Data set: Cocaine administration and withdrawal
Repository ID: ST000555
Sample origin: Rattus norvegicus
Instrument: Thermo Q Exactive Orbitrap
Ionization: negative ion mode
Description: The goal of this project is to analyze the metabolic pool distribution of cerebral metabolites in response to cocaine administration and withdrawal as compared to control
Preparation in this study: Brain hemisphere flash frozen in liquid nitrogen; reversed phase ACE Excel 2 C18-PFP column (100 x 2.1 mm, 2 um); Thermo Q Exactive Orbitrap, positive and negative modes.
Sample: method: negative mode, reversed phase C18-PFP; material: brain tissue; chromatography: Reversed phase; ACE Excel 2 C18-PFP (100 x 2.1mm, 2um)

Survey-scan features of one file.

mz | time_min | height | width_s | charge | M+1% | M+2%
928.6 | 6.18 | 6.9e3 | 3 | - | - | -
308.5 | 6.18 | 5.8e3 | 7 | - | - | -
764.7 | 6.18 | 5.1e3 | 7 | - | - | -
417.3 | 6.18 | 5.4e4 | 2 | 1 | 27 | -
287.3 | 6.18 | 5.0e4 | 3 | 1 | 23 | -
311.3 | 6.18 | 2.3e4 | 3 | - | - | -
945.6 | 6.18 | 1.6e4 | 6 | - | - | -
960.6 | 6.18 | 1.1e4 | 4 | - | - | -
711.3 | 6.18 | 9.4e3 | 2 | - | - | -
710.1 | 6.18 | 8.5e3 | 3 | - | - | -
318.4 | 6.18 | 7.9e3 | 4 | - | - | -
787.6 | 6.18 | 6.8e3 | 5 | - | - | -
434.6 | 6.18 | 6.2e3 | 3 | - | - | -
619.6 | 6.18 | 6.1e3 | 4 | - | - | -
462.4 | 6.18 | 5.5e3 | 3 | - | - | -
802.8 | 6.18 | 5.4e3 | 6 | - | - | -
378.3 | 6.19 | 3.4e4 | 3 | - | - | -
959.0 | 6.19 | 1.8e4 | 8 | - | - | -
369.4 | 6.19 | 1.6e4 | 2 | - | - | -
420.8 | 6.19 | 1.6e4 | 2 | - | - | -
945.2 | 6.19 | 1.4e4 | 4 | - | - | -
631.7 | 6.19 | 1.1e4 | 6 | - | - | -
972.2 | 6.19 | 1.0e4 | 7 | - | - | -
638.7 | 6.19 | 1.0e4 | 6 | - | - | -
606.8 | 6.19 | 9.1e3 | 2 | - | - | -
949.1 | 6.19 | 7.3e3 | 4 | - | - | -
798.6 | 6.19 | 6.5e3 | 3 | - | - | -
158.1 | 6.19 | 6.3e3 | 5 | - | - | -
989.6 | 6.19 | 6.2e3 | 2 | - | - | -
122.1 | 6.19 | 5.7e3 | 2 | - | - | -
197.1 | 6.19 | 5.2e3 | 10 | - | - | -
503.5 | 6.19 | 5.1e3 | 7 | - | - | -
902.9 | 6.20 | 3.1e4 | 2 | - | - | -
916.4 | 6.20 | 2.7e4 | 9 | - | - | -
553.5 | 6.20 | 2.5e4 | 3 | 1 | 17 | -
826.7 | 6.20 | 2.2e4 | 9 | - | - | -
992.8 | 6.20 | 1.8e4 | 5 | - | - | -
971.8 | 6.20 | 1.3e4 | 6 | - | - | -
796.3 | 6.20 | 1.2e4 | 6 | - | - | -
942.1 | 6.20 | 8.5e3 | 3 | - | - | -
183.1 | 6.20 | 8.3e3 | 14 | - | - | -
786.7 | 6.20 | 7.7e3 | 5 | - | - | -
322.4 | 6.20 | 7.6e3 | 7 | - | - | -
721.5 | 6.20 | 7.0e3 | 4 | - | - | -
819.9 | 6.20 | 6.7e3 | 8 | - | - | -
741.9 | 6.20 | 5.9e3 | 4 | - | - | -
737.8 | 6.20 | 5.6e3 | 5 | - | - | -
534.7 | 6.20 | 5.5e3 | 5 | - | - | -
896.1 | 6.20 | 4.1e4 | 7 | 1 | 63 | -
914.7 | 6.20 | 2.6e4 | 3 | - | - | -
940.5 | 6.20 | 2.6e4 | 4 | - | - | -
966.2 | 6.20 | 1.4e4 | 7 | 1 | 81 | -
870.3 | 6.20 | 1.4e4 | 5 | - | - | -
964.4 | 6.20 | 1.2e4 | 6 | - | - | -
919.0 | 6.20 | 1.2e4 | 8 | - | - | -
937.6 | 6.20 | 8.8e3 | 7 | - | - | -
364.3 | 6.20 | 8.5e3 | 3 | - | - | -
679.2 | 6.20 | 7.8e3 | 5 | - | - | -
805.3 | 6.20 | 7.4e3 | 7 | - | - | -
920.9 | 6.20 | 7.3e3 | 6 | - | - | -
682.3 | 6.20 | 6.2e3 | 2 | - | - | -
705.3 | 6.20 | 5.8e3 | 5 | - | - | -
885.5 | 6.21 | 3.1e4 | 3 | - | - | -
726.7 | 6.21 | 2.9e4 | 13 | - | - | -
854.6 | 6.21 | 2.5e4 | 4 | - | - | -
958.2 | 6.21 | 2.1e4 | 8 | - | - | -
843.1 | 6.21 | 1.9e4 | 5 | 1 | 50 | -
392.4 | 6.21 | 1.8e4 | 1 | - | - | -
868.8 | 6.21 | 1.8e4 | 4 | 1 | 43 | -
982.9 | 6.21 | 1.8e4 | 2 | 1 | 46 | -
955.8 | 6.21 | 1.4e4 | 4 | - | - | -
782.6 | 6.21 | 1.2e4 | 4 | - | - | -
928.2 | 6.21 | 9.3e3 | 6 | - | - | -
907.6 | 6.21 | 8.2e3 | 8 | - | - | -
976.6 | 6.21 | 6.8e3 | 7 | - | - | -
706.5 | 6.21 | 6.4e3 | 3 | - | - | -
800.1 | 6.21 | 6.1e3 | 7 | - | - | -
906.0 | 6.21 | 5.7e3 | 4 | - | - | -
123.1 | 6.21 | 5.4e3 | 12 | - | - | -
753.7 | 6.21 | 5.4e3 | 5 | - | - | -
239.2 | 6.21 | 5.3e3 | 5 | - | - | -
894.5 | 6.22 | 2.8e4 | 3 | - | - | -
441.4 | 6.22 | 2.5e4 | 2 | 1 | 25 | -
425.4 | 6.22 | 1.4e4 | 2 | 1 | 41 | -
865.3 | 6.22 | 1.3e4 | 5 | 1 | 56 | -
913.4 | 6.22 | 1.3e4 | 3 | - | - | -
819.4 | 6.22 | 1.1e4 | 8 | - | - | -
933.6 | 6.22 | 1.1e4 | 3 | - | - | -
982.0 | 6.22 | 9.3e3 | 7 | - | - | -
951.2 | 6.22 | 8.5e3 | 7 | - | - | -
985.7 | 6.22 | 8.2e3 | 4 | - | - | -
800.8 | 6.22 | 7.7e3 | 4 | - | - | -
605.7 | 6.22 | 6.2e3 | 5 | - | - | -
858.7 | 6.23 | 4.4e4 | 5 | - | - | -
898.1 | 6.23 | 2.5e4 | 4 | - | - | -
855.6 | 6.23 | 2.3e4 | 3 | - | - | -
915.3 | 6.23 | 1.8e4 | 3 | - | - | -
836.3 | 6.23 | 1.8e4 | 8 | - | - | -
809.0 | 6.23 | 1.5e4 | 4 | - | - | -
712.5 | 6.23 | 1.5e4 | 4 | - | - | -
